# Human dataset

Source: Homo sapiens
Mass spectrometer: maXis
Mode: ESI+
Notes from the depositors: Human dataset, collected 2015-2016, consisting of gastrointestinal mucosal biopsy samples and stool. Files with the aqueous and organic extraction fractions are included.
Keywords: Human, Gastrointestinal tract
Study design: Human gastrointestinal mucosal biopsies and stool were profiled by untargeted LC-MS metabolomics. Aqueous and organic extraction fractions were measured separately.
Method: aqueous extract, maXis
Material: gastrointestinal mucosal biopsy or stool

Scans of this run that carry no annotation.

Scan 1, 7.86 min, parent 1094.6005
129.102 / 100
120.079 / 98
216.103 / 70
234.108 / 68
204.086 / 65
136.077 / 58
356.195 / 42
366.139 / 36
138.052 / 36
688.380 / 31
187.110 / 29
215.137 / 29
920.456 / 29
121.083 / 28
131.119 / 28
329.178 / 27
471.257 / 27
575.294 / 27
213.088 / 26
545.276 / 26
401.175 / 26
173.127 / 26
201.126 / 26
689.390 / 26
778.376 / 25
347.184 / 25
652.660 / 25
703.697 / 25
274.090 / 24
568.336 / 24
486.183 / 24
233.123 / 24
240.095 / 24
438.188 / 24
186.077 / 24
200.138 / 23

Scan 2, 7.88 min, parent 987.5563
129.102 / 100
216.096 / 51
159.091 / 44
242.150 / 36
171.109 / 35
217.081 / 34
120.080 / 29
173.129 / 26
110.073 / 25
141.101 / 25
136.074 / 25
229.137 / 24
186.072 / 24
347.192 / 23
138.056 / 22
131.118 / 21
234.109 / 20
204.088 / 19
243.134 / 19
312.154 / 19
183.150 / 19
227.101 / 18
185.089 / 18
201.123 / 17
239.110 / 16
343.200 / 16
197.127 / 16
127.088 / 16
228.132 / 16
711.367 / 16
214.156 / 16
240.134 / 15
103.057 / 15
881.550 / 15
226.154 / 15
233.117 / 15

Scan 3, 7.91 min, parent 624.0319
622.029 / 100
540.005 / 12
477.989 / 6
393.970 / 4
558.016 / 4

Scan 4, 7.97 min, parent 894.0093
129.101 / 100
120.080 / 94
136.076 / 90
159.089 / 55
143.119 / 41
200.138 / 40
226.117 / 38
616.172 / 37
283.142 / 36
213.082 / 35
187.108 / 33
341.111 / 33
199.106 / 32
192.077 / 31
183.152 / 30
240.134 / 30
191.122 / 30
168.109 / 29
860.414 / 29
129.067 / 28
243.148 / 28
505.267 / 28
110.070 / 28
171.112 / 28
390.169 / 28
716.436 / 27
228.136 / 27
155.119 / 27
202.082 / 27
223.104 / 27
383.215 / 27
170.062 / 26
233.127 / 26
563.293 / 26
141.100 / 26
259.110 / 26

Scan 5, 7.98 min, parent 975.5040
120.080 / 100
129.103 / 53
136.076 / 44
204.087 / 30
187.071 / 30
197.128 / 25
199.178 / 25
798.387 / 23
230.113 / 23
159.090 / 22
185.091 / 21
189.098 / 21
110.070 / 20
585.332 / 20
200.102 / 20
195.113 / 20
340.180 / 20
339.195 / 19
445.217 / 19
211.147 / 19
157.133 / 18
212.103 / 18
447.242 / 18
519.244 / 18
338.195 / 18
807.416 / 18
317.142 / 18
344.149 / 18
144.063 / 18
622.019 / 17
820.459 / 17
128.109 / 17
231.096 / 17
615.349 / 17
127.082 / 16
351.164 / 16

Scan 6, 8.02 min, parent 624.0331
622.029 / 100
540.005 / 12
477.988 / 5
558.015 / 4

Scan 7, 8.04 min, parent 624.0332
622.029 / 100
540.005 / 13
477.988 / 5
558.014 / 4

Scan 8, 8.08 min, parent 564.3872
564.388 / 100
275.116 / 27
112.089 / 26
559.479 / 19
353.764 / 19
97.075 / 19
296.853 / 17
500.861 / 17
339.967 / 16
135.105 / 16
145.102 / 16
216.073 / 16
414.022 / 16
458.107 / 15
294.918 / 15
506.974 / 15
343.907 / 15
257.166 / 15
309.174 / 15
387.942 / 15
216.020 / 14
430.169 / 14
139.035 / 14
300.147 / 14
474.096 / 14
241.107 / 13
307.164 / 13
319.216 / 13
393.384 / 13
121.105 / 13
474.421 / 13
547.362 / 13
201.124 / 12
284.106 / 12
398.133 / 12
398.220 / 12

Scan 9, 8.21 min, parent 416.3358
416.335 / 100
133.062 / 36
149.088 / 20
119.087 / 18
219.208 / 18
339.258 / 17
102.057 / 16
285.042 / 15
153.135 / 15
313.211 / 13
331.083 / 13
107.086 / 12
150.138 / 12
199.043 / 12
103.037 / 12
166.931 / 12
235.025 / 12
243.784 / 12
260.164 / 12
134.065 / 11
184.087 / 11
269.183 / 11
162.143 / 11
315.883 / 11
348.683 / 11
169.936 / 11
145.047 / 11
257.245 / 11
284.867 / 11
307.050 / 11
370.872 / 10
130.047 / 10
271.055 / 10
281.301 / 10
295.181 / 10
393.187 / 10

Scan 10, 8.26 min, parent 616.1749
616.174 / 100
557.165 / 49
558.162 / 21
555.160 / 13
614.182 / 12
557.049 / 8
337.269 / 7
338.963 / 7
498.151 / 6
247.135 / 6
261.101 / 6
373.203 / 6
440.930 / 6
556.164 / 6
229.921 / 6
422.960 / 6
209.998 / 6
253.089 / 6
421.710 / 6
442.910 / 6
551.663 / 6
168.974 / 5
313.045 / 5
331.137 / 5
500.038 / 5
171.081 / 5
342.861 / 5
452.221 / 5
283.024 / 5
393.163 / 5
349.871 / 5
421.983 / 5
427.183 / 5
208.956 / 5
393.202 / 5
455.986 / 5

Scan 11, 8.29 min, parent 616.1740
616.174 / 100
557.162 / 46
558.164 / 26
614.178 / 26
373.222 / 15
337.275 / 12
559.154 / 12
129.102 / 11
347.922 / 8
557.336 / 7
575.282 / 7
104.107 / 7
520.698 / 7
556.187 / 7
216.011 / 7
264.976 / 7
228.125 / 7
99.995 / 7
374.224 / 7
315.021 / 7
109.966 / 6
389.953 / 6
64.017 / 6
203.026 / 6
206.987 / 6
213.114 / 6
361.232 / 6
429.168 / 6
469.666 / 6
184.075 / 6
498.162 / 6
613.327 / 6
228.168 / 6
503.284 / 6
294.942 / 6
400.922 / 6

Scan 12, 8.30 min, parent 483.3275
184.072 / 100
104.107 / 20
185.077 / 14
124.998 / 11
464.315 / 8
166.064 / 5

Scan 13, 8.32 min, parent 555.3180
203.022 / 100
185.011 / 95
333.157 / 72
221.031 / 51
315.146 / 45
297.136 / 35
316.148 / 34
167.000 / 24
555.316 / 21
443.190 / 21
331.069 / 19
281.170 / 18
351.168 / 16
334.157 / 15
303.146 / 12
298.141 / 11
111.044 / 10
191.021 / 10
141.022 / 10
186.017 / 10
184.076 / 9
240.068 / 9
334.074 / 8
295.157 / 8
332.104 / 8
129.103 / 8
328.135 / 7
338.162 / 7
481.134 / 7
333.228 / 7
138.038 / 7
221.069 / 7
310.914 / 7
444.198 / 7
477.226 / 7
129.055 / 7

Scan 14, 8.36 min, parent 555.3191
203.021 / 100
185.010 / 79
333.157 / 72
221.031 / 60
315.147 / 57
297.134 / 38
555.314 / 24
167.000 / 23
281.171 / 20
331.069 / 18
123.010 / 17
443.196 / 17
338.868 / 12
333.212 / 12
166.895 / 12
191.040 / 11
240.108 / 11
387.026 / 11
186.022 / 11
520.354 / 11
141.022 / 11
116.014 / 10
261.002 / 10
247.035 / 10
502.330 / 10
219.172 / 10
319.191 / 10
512.075 / 10
228.014 / 9
215.037 / 9
112.049 / 9
143.117 / 9
417.219 / 9
164.893 / 9
385.171 / 9
544.900 / 9

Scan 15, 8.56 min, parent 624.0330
622.029 / 100
540.005 / 12
477.989 / 4

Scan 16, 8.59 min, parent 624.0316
622.029 / 100
540.005 / 12
477.988 / 5

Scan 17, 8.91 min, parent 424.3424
424.339 / 100
335.192 / 26
331.216 / 21
184.071 / 21
99.927 / 17
144.101 / 16
329.158 / 16
263.233 / 14
254.016 / 14
133.101 / 13
317.184 / 13
366.274 / 13
325.214 / 13
188.988 / 12
199.100 / 12
181.162 / 12
133.033 / 12
163.149 / 12
241.091 / 12
259.002 / 11
157.052 / 11
167.041 / 11
200.842 / 11
139.038 / 11
147.118 / 11
261.188 / 11
391.073 / 11
269.176 / 11
103.042 / 11
290.155 / 11
139.110 / 10
104.105 / 10
121.037 / 10
161.965 / 10
168.076 / 10
325.106 / 10

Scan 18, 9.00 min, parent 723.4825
723.483 / 100
159.086 / 11
129.101 / 11
218.096 / 9
292.088 / 9
120.078 / 8
346.226 / 7
684.696 / 6
102.061 / 6
155.091 / 6
195.133 / 6
230.081 / 6
257.210 / 6
485.267 / 6
576.383 / 6
127.085 / 6
226.161 / 6
500.482 / 6
198.118 / 6
233.064 / 6
518.270 / 6
136.074 / 6
177.104 / 6
185.070 / 6
209.146 / 6
268.134 / 6
339.298 / 6
372.177 / 6
600.321 / 6
155.182 / 6
231.124 / 6
264.931 / 6
361.050 / 6
497.184 / 6
290.101 / 5
386.713 / 5

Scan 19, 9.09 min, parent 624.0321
622.029 / 100
540.005 / 11
477.988 / 6
558.014 / 4

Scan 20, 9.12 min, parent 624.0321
622.029 / 100
540.005 / 13
477.988 / 6
558.014 / 4

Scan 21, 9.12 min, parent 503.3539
503.353 / 100
184.073 / 11
195.002 / 10
459.256 / 10
365.299 / 7
339.288 / 6
349.184 / 5
242.089 / 4
179.015 / 4
176.994 / 4
181.029 / 4
240.097 / 4
448.449 / 4
187.147 / 3
320.261 / 3
403.848 / 3
330.212 / 3
403.018 / 3
477.513 / 3
205.015 / 3
318.218 / 3
334.302 / 3
356.183 / 3
452.195 / 3
500.385 / 3
153.053 / 3
319.141 / 3
416.850 / 3
313.274 / 3
151.016 / 3
264.252 / 3
315.282 / 3
362.843 / 3
280.009 / 3
364.131 / 3
393.951 / 3

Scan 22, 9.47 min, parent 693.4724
693.474 / 100
184.076 / 21
540.002 / 13
136.077 / 10
602.010 / 9
157.142 / 8
506.061 / 7
345.099 / 7
416.315 / 7
480.101 / 7
227.106 / 7
310.024 / 7
510.785 / 6
305.158 / 6
526.758 / 6
363.093 / 6
563.344 / 6
597.038 / 6
149.022 / 6
246.083 / 6
314.172 / 6
409.030 / 6
269.154 / 6
414.274 / 6
201.154 / 6
222.991 / 6
319.198 / 6
120.081 / 6
491.717 / 6
353.741 / 5
478.961 / 5
346.134 / 5
495.479 / 5
131.939 / 5
250.112 / 5
325.196 / 5

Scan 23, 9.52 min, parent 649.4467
649.449 / 100
184.072 / 20
129.103 / 13
371.165 / 12
301.138 / 10
152.058 / 10
467.957 / 10
503.235 / 9
506.343 / 9
455.982 / 9
341.229 / 8
413.505 / 8
113.093 / 8
242.188 / 8
369.240 / 8
104.056 / 8
396.069 / 8
438.146 / 8
538.220 / 8
184.036 / 8
396.097 / 8
647.031 / 8
455.159 / 7
509.291 / 7
181.034 / 7
567.556 / 7
160.119 / 7
279.056 / 7
337.877 / 7
472.834 / 7
210.110 / 7
275.877 / 7
373.137 / 7
481.797 / 7
621.129 / 7
125.065 / 7

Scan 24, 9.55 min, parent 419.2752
419.276 / 100
293.135 / 10
314.245 / 10
339.210 / 8
310.977 / 7
252.182 / 7
178.024 / 7
415.244 / 7
417.219 / 7
243.216 / 7
224.159 / 7
292.829 / 7
219.985 / 7
247.923 / 7
319.217 / 7
355.085 / 6
358.230 / 6
265.144 / 6
329.955 / 6
194.124 / 6
209.957 / 6
277.766 / 6
117.064 / 6
240.043 / 6
216.119 / 6
363.206 / 6
202.086 / 5
126.054 / 5
130.998 / 5
354.212 / 5
288.947 / 5
325.812 / 5
349.002 / 5
417.256 / 5
121.028 / 5
395.879 / 5

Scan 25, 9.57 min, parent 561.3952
561.395 / 100
155.011 / 10
184.076 / 9
302.134 / 8
201.126 / 6
236.004 / 6
301.136 / 6
212.992 / 6
138.927 / 5
154.937 / 5
269.966 / 5
299.999 / 5
286.991 / 5
393.013 / 5
98.984 / 5
186.069 / 5
201.166 / 5
215.174 / 5
254.089 / 5
558.410 / 5
233.920 / 5
317.173 / 5
120.079 / 5
149.022 / 5
171.115 / 5
136.067 / 5
224.257 / 5
229.024 / 5
403.369 / 5
452.779 / 5
515.098 / 5
230.078 / 5
282.991 / 5
134.984 / 4
201.090 / 4
343.218 / 4

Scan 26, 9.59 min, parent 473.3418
473.342 / 100
115.963 / 6
355.128 / 5
213.932 / 4
223.112 / 4
222.211 / 4
150.057 / 3
171.076 / 3
354.677 / 3
366.137 / 3
134.982 / 3
175.906 / 3
242.061 / 3
145.014 / 3
211.131 / 3
271.147 / 3
203.172 / 3
305.171 / 3
349.782 / 3
379.280 / 3
127.061 / 3
296.107 / 3
169.020 / 3
412.067 / 3
206.992 / 3
224.078 / 3
471.149 / 3
174.136 / 3
209.016 / 3
310.169 / 3
334.855 / 3
170.995 / 3
183.015 / 3
187.041 / 3
353.076 / 3
372.171 / 3

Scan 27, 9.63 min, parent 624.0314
622.029 / 100
540.004 / 12
477.988 / 5
558.014 / 4

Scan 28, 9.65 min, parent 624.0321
622.029 / 100
540.005 / 12
477.988 / 5

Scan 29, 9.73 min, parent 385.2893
385.290 / 100
383.185 / 22
142.939 / 16
339.215 / 13
142.965 / 12
324.247 / 12
256.121 / 12
141.983 / 11
340.232 / 11
303.188 / 10
314.951 / 10
226.032 / 10
150.935 / 9
207.044 / 9
285.246 / 9
342.286 / 9
251.917 / 9
321.211 / 9
191.032 / 8
337.194 / 8
154.940 / 8
235.043 / 8
201.084 / 8
290.989 / 8
337.271 / 8
369.136 / 8
169.048 / 8
169.952 / 8
184.203 / 8
343.933 / 8
114.098 / 8
130.049 / 8
165.161 / 8
209.094 / 8
237.105 / 8
342.136 / 8

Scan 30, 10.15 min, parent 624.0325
622.029 / 100
540.005 / 12
477.988 / 6
558.016 / 5

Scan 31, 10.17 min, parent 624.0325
622.029 / 100
540.006 / 12
477.988 / 5
558.015 / 4

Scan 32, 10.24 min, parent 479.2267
479.226 / 100
253.048 / 14
160.980 / 13
135.026 / 13
126.978 / 13
162.997 / 12
383.052 / 12
184.072 / 12
118.981 / 12
400.771 / 11
370.719 / 11
171.117 / 11
400.254 / 11
194.989 / 11
205.013 / 11
374.252 / 11
298.998 / 11
363.294 / 11
167.136 / 10
192.926 / 10
199.004 / 10
303.789 / 10
165.015 / 10
211.076 / 10
215.142 / 10
145.031 / 10
225.038 / 10
256.048 / 10
227.232 / 10
178.006 / 10
217.073 / 10
323.242 / 10
359.255 / 10
432.799 / 10
413.146 / 9
145.954 / 9

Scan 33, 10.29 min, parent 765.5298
765.532 / 100
129.101 / 25
110.070 / 21
120.079 / 20
399.228 / 20
306.148 / 20
495.366 / 19
274.107 / 17
691.308 / 15
280.166 / 15
142.099 / 14
539.985 / 14
503.271 / 14
612.987 / 14
186.072 / 14
383.155 / 14
583.371 / 14
339.209 / 13
424.773 / 13
185.172 / 13
225.118 / 13
300.137 / 13
185.124 / 13
454.251 / 13
705.480 / 13
159.104 / 13
344.283 / 13
609.236 / 13
157.060 / 13
172.107 / 13
657.417 / 13
147.087 / 12
258.144 / 12
700.358 / 12
145.024 / 12
230.123 / 12

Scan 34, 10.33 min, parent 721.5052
721.506 / 100
184.074 / 24
129.101 / 13
136.077 / 12
285.179 / 11
187.110 / 9
477.235 / 9
495.360 / 9
121.085 / 9
105.057 / 9
622.051 / 9
179.963 / 9
201.128 / 9
268.174 / 9
181.058 / 9
361.183 / 9
496.334 / 9
534.215 / 9
627.034 / 9
696.481 / 8
285.119 / 8
320.172 / 8
502.771 / 8
345.099 / 8
385.437 / 8
464.755 / 8
131.082 / 8
185.075 / 8
214.169 / 8
486.170 / 8
679.376 / 8
199.077 / 7
395.314 / 7
399.165 / 7
224.168 / 7
308.214 / 7

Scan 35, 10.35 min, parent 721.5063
721.508 / 100
184.072 / 15
159.089 / 14
512.062 / 12
199.103 / 12
183.148 / 11
561.332 / 11
294.946 / 10
676.374 / 10
688.447 / 10
167.077 / 10
330.884 / 10
393.388 / 9
495.935 / 9
401.174 / 9
471.253 / 9
277.113 / 9
398.954 / 9
266.934 / 9
176.129 / 9
242.984 / 9
177.116 / 8
101.071 / 8
342.173 / 8
523.214 / 8
567.135 / 8
669.830 / 8
100.969 / 8
120.080 / 8
142.089 / 8
224.990 / 8
410.346 / 8
476.146 / 8
160.076 / 8
169.030 / 8
443.295 / 8

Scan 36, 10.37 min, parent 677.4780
677.481 / 100
184.074 / 31
357.148 / 11
159.089 / 11
293.313 / 9
356.154 / 8
217.097 / 8
83.866 / 7
494.374 / 7
339.934 / 7
674.349 / 7
522.174 / 7
201.123 / 7
341.159 / 7
668.878 / 7
241.048 / 6
370.934 / 6
537.271 / 6
242.151 / 6
323.213 / 6
583.089 / 6
311.093 / 6
277.216 / 6
318.194 / 6
454.231 / 6
620.233 / 6
231.068 / 6
382.900 / 6
129.098 / 6
247.807 / 6
283.279 / 6
255.870 / 6
321.243 / 6
419.293 / 6
448.980 / 6
529.133 / 6

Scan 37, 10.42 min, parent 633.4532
633.454 / 100
333.145 / 12
245.936 / 12
309.188 / 11
221.015 / 10
483.378 / 10
357.146 / 10
437.285 / 10
242.037 / 10
332.153 / 10
109.061 / 9
414.127 / 9
270.035 / 9
512.733 / 9
526.411 / 9
194.035 / 9
200.009 / 9
276.099 / 9
317.190 / 9
397.177 / 9
477.887 / 9
190.044 / 9
373.130 / 9
256.169 / 9
266.113 / 9
154.003 / 9
190.999 / 9
301.139 / 9
304.256 / 9
337.184 / 9
403.861 / 9
428.460 / 9
185.994 / 9
313.221 / 9
329.919 / 9
355.182 / 9

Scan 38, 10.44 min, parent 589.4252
589.425 / 100
393.967 / 7
324.007 / 7
382.939 / 7
261.950 / 7
287.106 / 7
307.266 / 7
358.020 / 6
170.986 / 6
294.321 / 6
289.103 / 6
358.201 / 6
382.138 / 6
305.243 / 6
442.083 / 6
254.920 / 6
326.927 / 6
141.141 / 6
409.802 / 6
133.975 / 6
267.178 / 6
169.067 / 5
329.144 / 5
334.201 / 5
473.032 / 5
238.113 / 5
185.130 / 5
211.039 / 5
283.995 / 5
301.157 / 5
258.951 / 5
332.136 / 5
341.176 / 5
349.236 / 5
396.089 / 5
491.175 / 5

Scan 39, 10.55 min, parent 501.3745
501.374 / 100
115.961 / 15
114.968 / 7
171.003 / 7
348.716 / 7
403.278 / 6
123.119 / 6
279.152 / 6
279.209 / 6
136.037 / 6
165.128 / 6
384.758 / 6
238.939 / 6
441.068 / 6
254.857 / 6
227.109 / 6
109.100 / 6
129.103 / 6
339.179 / 6
420.172 / 6
490.871 / 6
152.056 / 5
185.043 / 5
231.942 / 5
264.938 / 5
276.082 / 5
316.912 / 5
451.114 / 5
143.003 / 5
143.120 / 5
176.967 / 5
330.895 / 5
474.993 / 5
225.112 / 5
343.259 / 5
408.885 / 5

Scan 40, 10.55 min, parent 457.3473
457.348 / 100
112.999 / 14
158.991 / 9
261.985 / 8
337.041 / 8
102.095 / 8
343.312 / 8
213.030 / 7
135.021 / 7
206.921 / 7
122.978 / 7
302.898 / 7
393.328 / 7
336.210 / 7
261.137 / 7
356.228 / 7
424.695 / 7
173.128 / 7
359.869 / 7
115.965 / 6
170.906 / 6
268.095 / 6
158.961 / 6
296.980 / 6
174.961 / 6
427.078 / 6
234.925 / 6
151.004 / 6
217.947 / 6
298.970 / 6
152.053 / 6
262.053 / 6
301.150 / 6
342.309 / 6
142.998 / 6
161.986 / 6
